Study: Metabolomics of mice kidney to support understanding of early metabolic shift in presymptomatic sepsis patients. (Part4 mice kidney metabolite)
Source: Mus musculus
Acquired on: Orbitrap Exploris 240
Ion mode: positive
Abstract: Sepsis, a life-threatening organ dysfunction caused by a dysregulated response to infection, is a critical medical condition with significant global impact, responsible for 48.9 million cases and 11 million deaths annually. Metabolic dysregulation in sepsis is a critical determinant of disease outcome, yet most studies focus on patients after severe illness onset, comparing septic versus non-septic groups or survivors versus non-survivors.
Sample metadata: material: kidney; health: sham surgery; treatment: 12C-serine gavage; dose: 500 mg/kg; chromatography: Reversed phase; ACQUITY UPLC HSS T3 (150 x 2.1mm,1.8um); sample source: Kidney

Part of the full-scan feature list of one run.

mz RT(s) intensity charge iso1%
770.518 426 5.3e5 - -
758.732 426 4.3e5 - -
780.920 426 4.3e5 - -
846.566 426 4.0e5 - -
167.107 426 3.7e5 - -
869.454 426 3.4e5 - -
970.771 427 1.9e6 2 67
971.021 427 1.7e6 - -
776.818 427 1.5e6 - -
777.019 427 1.5e6 - -
777.219 427 1.2e6 - -
819.961 427 9.7e5 2 93
620.343 427 8.8e5 - -
656.372 427 7.1e5 - -
771.150 427 4.5e5 - -
694.375 427 4.5e5 - -
834.691 427 4.1e5 2 154
670.581 427 3.1e5 - -
146.117 428 1.5e6 - -
749.407 428 1.3e6 - -
639.210 428 1.1e6 - -
770.428 428 9.3e5 - -
639.640 428 8.5e5 - -
796.108 428 8.2e5 3 151
793.839 428 7.6e5 - -
784.946 428 7.3e5 - -
533.341 428 6.0e5 - -
806.618 428 5.6e5 - -
297.158 428 4.8e5 - -
894.290 428 2.0e6 - -
845.918 428 1.9e6 2 113
821.208 428 1.7e6 1 56
529.300 428 1.6e6 - -
564.281 428 1.4e6 3 86
639.496 428 1.2e6 - -
769.194 428 9.5e5 - -
749.576 428 9.3e5 - -
806.451 428 6.4e5 - -
335.134 428 5.4e5 - -
691.390 428 5.3e5 - -
898.888 428 3.6e5 - -
716.364 428 3.2e5 - -
780.405 428 3.1e5 - -
806.952 429 1.6e6 2 149
697.899 429 1.5e6 2 52
638.691 429 1.2e6 3 136
740.413 429 7.8e5 - -
740.554 429 7.7e5 - -
863.981 429 6.0e5 - -
769.303 429 4.9e5 - -
691.096 429 4.0e5 - -
643.696 429 2.6e5 - -
750.407 430 1.9e6 - -
688.572 430 1.9e6 - -
764.634 430 1.8e6 3 97
675.467 430 1.7e6 - -
750.295 430 1.6e6 3 133
765.079 430 1.6e6 - -
675.367 430 1.3e6 - -
675.667 430 1.2e6 - -
675.768 430 1.1e6 - -
860.211 430 1.1e6 - -
750.741 430 1.1e6 - -
688.171 430 1.1e6 - -
764.523 430 1.0e6 - -
697.648 430 9.7e5 2 136
860.462 430 9.0e5 - -
860.337 430 8.9e5 - -
844.206 430 8.6e5 - -
750.183 430 8.3e5 3 181
765.190 430 7.9e5 - -
843.957 430 7.6e5 2 101
675.267 430 7.4e5 - -
860.084 430 7.0e5 2 100
864.146 430 6.5e5 - -
716.486 430 6.4e5 - -
844.332 430 6.3e5 - -
859.960 430 5.3e5 - -
765.411 430 4.2e5 - -
769.081 430 4.1e5 - -
752.739 430 3.6e5 - -
169.122 430 3.3e5 - -
699.679 430 2.0e6 - -
699.580 430 1.8e6 2 53
675.567 430 1.5e6 - -
834.444 430 1.4e6 2 79
865.475 430 1.1e6 3 151
699.480 430 9.2e5 - -
777.087 430 9.0e5 3 215
716.611 430 7.3e5 - -
874.474 430 7.3e5 - -
705.650 430 7.2e5 - -
358.270 430 7.0e5 - -
823.090 430 6.8e5 - -
874.348 430 6.6e5 - -
716.721 430 6.3e5 - -
779.862 430 4.7e5 - -
761.247 430 4.4e5 - -
761.420 430 4.3e5 - -
321.131 430 4.2e5 - -
151.112 430 4.0e5 - -
107.085 430 3.4e5 - -
163.977 430 2.1e5 - -
777.199 431 1.8e6 3 101
777.311 431 1.7e6 - -
699.880 431 1.6e6 - -
733.062 431 1.2e6 - -
648.350 431 1.2e6 - -
378.239 431 1.2e6 - -
733.174 431 8.6e5 - -
777.644 431 8.6e5 - -
732.951 431 6.6e5 - -
830.254 431 5.5e5 - -
736.894 431 4.9e5 - -
599.381 431 4.3e5 - -
821.761 431 4.1e5 - -
672.584 432 1.9e6 - -
711.288 432 1.9e6 - -
701.404 432 1.7e6 2 50
344.255 432 1.7e6 - -
843.222 432 1.4e6 - -
672.785 432 1.4e6 - -
701.151 432 1.2e6 2 118
677.367 432 1.0e6 1 44
888.483 432 9.0e5 - -
560.487 432 7.6e5 - -
888.356 432 6.6e5 - -
646.353 432 6.5e5 - -
680.385 432 5.1e5 - -
713.383 432 4.8e5 - -
560.655 432 4.2e5 - -
659.655 432 3.9e5 - -
792.429 432 3.4e5 - -
672.384 432 2.0e6 - -
790.208 432 1.6e6 - -
839.977 432 1.2e6 1 72
672.183 432 1.1e6 - -
789.652 432 1.1e6 - -
790.319 432 1.0e6 - -
847.601 432 9.5e5 - -
888.733 432 9.4e5 - -
710.788 432 9.0e5 - -
686.792 432 8.4e5 - -
847.432 432 8.1e5 3 98
726.803 432 7.9e5 - -
672.985 432 7.2e5 - -
619.845 432 6.7e5 - -
726.945 432 6.0e5 - -
771.105 432 5.9e5 - -
824.569 432 5.3e5 - -
792.204 432 5.2e5 - -
792.315 432 3.9e5 - -
679.629 432 3.9e5 2 90
858.492 432 3.7e5 - -
117.091 432 3.1e5 - -
84.960 432 2.4e5 - -
687.366 433 2.0e6 2 48
687.617 433 1.9e6 - -
757.030 433 1.7e6 - -
756.228 433 1.5e6 - -
945.283 433 1.5e6 2 96
630.525 433 1.5e6 3 81
945.537 433 1.5e6 - -
770.255 433 1.2e6 - -
857.985 433 1.0e6 - -
771.405 433 9.1e5 - -
630.359 433 9.0e5 3 174
858.233 433 8.8e5 - -
758.299 433 8.5e5 - -
818.451 433 8.3e5 - -
562.571 433 8.2e5 2 39
562.320 433 8.1e5 2 79
758.400 433 7.9e5 - -
924.106 433 6.9e5 - -
758.502 433 6.6e5 - -
686.591 433 6.4e5 - -
767.409 433 6.0e5 - -
830.456 433 6.0e5 - -
686.390 433 5.8e5 - -
945.034 433 5.8e5 - -
726.374 433 5.3e5 - -
758.201 433 5.0e5 - -
857.733 433 4.8e5 - -
848.270 433 4.2e5 - -
273.167 433 3.5e5 - -
104.963 433 2.2e5 - -
869.458 434 1.9e6 - -
783.014 434 1.4e6 - -
782.312 434 1.2e6 - -
869.235 434 1.1e6 3 110
869.791 434 8.3e5 - -
711.743 434 7.0e5 - -
825.464 434 7.0e5 - -
848.872 434 4.4e5 - -
825.213 434 4.1e5 - -
869.348 434 1.4e6 3 109
155.047 434 1.3e6 - -
103.039 434 1.1e6 - -
177.112 434 1.1e6 - -
199.094 434 1.0e6 - -
